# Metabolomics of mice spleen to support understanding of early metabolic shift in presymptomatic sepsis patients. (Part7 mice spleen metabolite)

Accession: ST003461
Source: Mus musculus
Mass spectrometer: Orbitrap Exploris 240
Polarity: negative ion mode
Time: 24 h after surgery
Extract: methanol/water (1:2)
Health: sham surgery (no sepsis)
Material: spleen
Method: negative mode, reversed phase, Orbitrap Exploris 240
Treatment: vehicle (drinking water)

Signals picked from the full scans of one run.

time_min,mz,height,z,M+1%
9.44,505.173,5.6e4,-,-
9.45,393.172,2.7e5,1,26
9.45,461.159,1.1e5,-,-
9.45,471.115,1.1e5,-,-
9.45,410.162,9.0e4,-,-
9.45,539.102,7.7e4,-,-
9.45,607.090,7.6e4,-,-
9.46,219.951,1.0e5,-,-
9.47,164.836,6.3e4,-,-
9.48,573.332,1.9e5,1,31
9.49,206.855,5.6e4,-,-
9.54,617.358,1.4e5,-,-
9.54,223.901,1.0e5,-,-
9.55,102.934,7.3e4,-,-
9.58,462.878,1.0e5,-,-
9.58,661.384,8.0e4,-,-
9.58,538.316,6.8e4,-,-
9.58,666.060,6.1e4,-,-
9.61,200.859,8.1e4,-,-
9.61,705.410,7.2e4,-,-
9.62,175.962,6.3e4,-,-
9.72,212.921,5.6e4,-,-
9.74,622.761,5.8e4,-,-
9.77,119.908,2.5e5,-,-
9.77,102.934,7.8e4,-,-
9.78,186.904,1.5e5,-,-
9.78,223.902,1.3e5,-,-
9.78,241.914,6.7e4,-,-
9.83,219.951,1.1e5,-,-
9.86,224.909,5.9e4,-,-
9.87,452.923,5.7e4,-,-
9.93,223.901,1.2e5,-,-
9.97,612.332,7.3e4,-,-
9.99,606.039,4.9e5,1,41
9.99,596.010,2.0e5,1,48
9.99,102.934,7.8e4,-,-
9.99,619.017,6.0e4,-,-
10.03,564.331,3.4e5,1,37
10.03,407.187,1.3e5,1,24
10.05,328.099,3.0e5,1,18
10.05,341.076,6.1e4,-,-
10.19,223.900,8.8e4,-,-
10.19,738.767,5.5e4,-,-
10.20,102.934,7.4e4,-,-
10.26,381.232,4.4e5,1,22
10.26,102.934,6.5e4,-,-
10.32,102.934,8.4e4,-,-
10.42,219.951,9.5e4,-,-
10.45,223.901,1.1e5,-,-
10.46,425.258,2.7e5,1,28
10.48,102.949,3.9e5,-,-
10.51,219.951,8.7e4,-,-
10.52,102.934,7.8e4,-,-
10.57,102.934,7.7e4,-,-
10.59,469.284,1.5e5,1,30
10.66,223.901,1.1e5,-,-
10.67,219.951,1.1e5,-,-
10.67,102.933,6.7e4,-,-
10.68,163.897,1.1e5,-,-
10.68,127.942,5.6e4,-,-
10.69,339.807,6.2e4,-,-
10.71,513.310,1.2e5,1,34
10.78,212.911,1.2e5,-,-
10.78,134.895,1.1e5,-,-
10.81,321.211,7.3e4,-,-
10.82,102.934,9.2e4,-,-
10.83,219.951,1.1e5,-,-
10.83,557.337,6.4e4,-,-
10.87,102.933,7.5e4,-,-
10.96,102.934,7.5e4,-,-
11.01,219.951,1.2e5,-,-
11.06,129.976,1.0e5,-,-
11.12,219.951,1.0e5,-,-
11.24,102.934,7.6e4,-,-
11.25,191.932,5.6e4,-,-
11.26,223.901,1.2e5,-,-
11.27,219.951,1.0e5,-,-
11.28,222.950,9.9e4,-,-
11.32,102.934,7.5e4,-,-
11.34,219.951,1.1e5,-,-
11.49,102.934,8.2e4,-,-
11.50,175.962,6.7e4,-,-
11.51,83.931,5.7e4,-,-
11.61,223.901,1.3e5,-,-
11.66,223.902,1.3e5,-,-
11.66,102.934,7.6e4,-,-
11.68,219.951,1.3e5,-,-
11.75,681.059,7.9e4,1,60
11.77,680.058,1.1e5,-,-
11.77,670.029,6.6e4,1,68
11.79,102.934,7.8e4,-,-
11.84,219.951,1.5e5,-,-
11.91,102.933,6.5e4,-,-
11.96,102.933,6.9e4,-,-
11.98,276.874,5.9e4,-,-
12.02,219.951,1.1e5,-,-
12.06,219.951,1.0e5,-,-
12.11,134.895,1.3e5,-,-
12.11,200.859,1.1e5,-,-
12.11,241.914,7.7e4,-,-
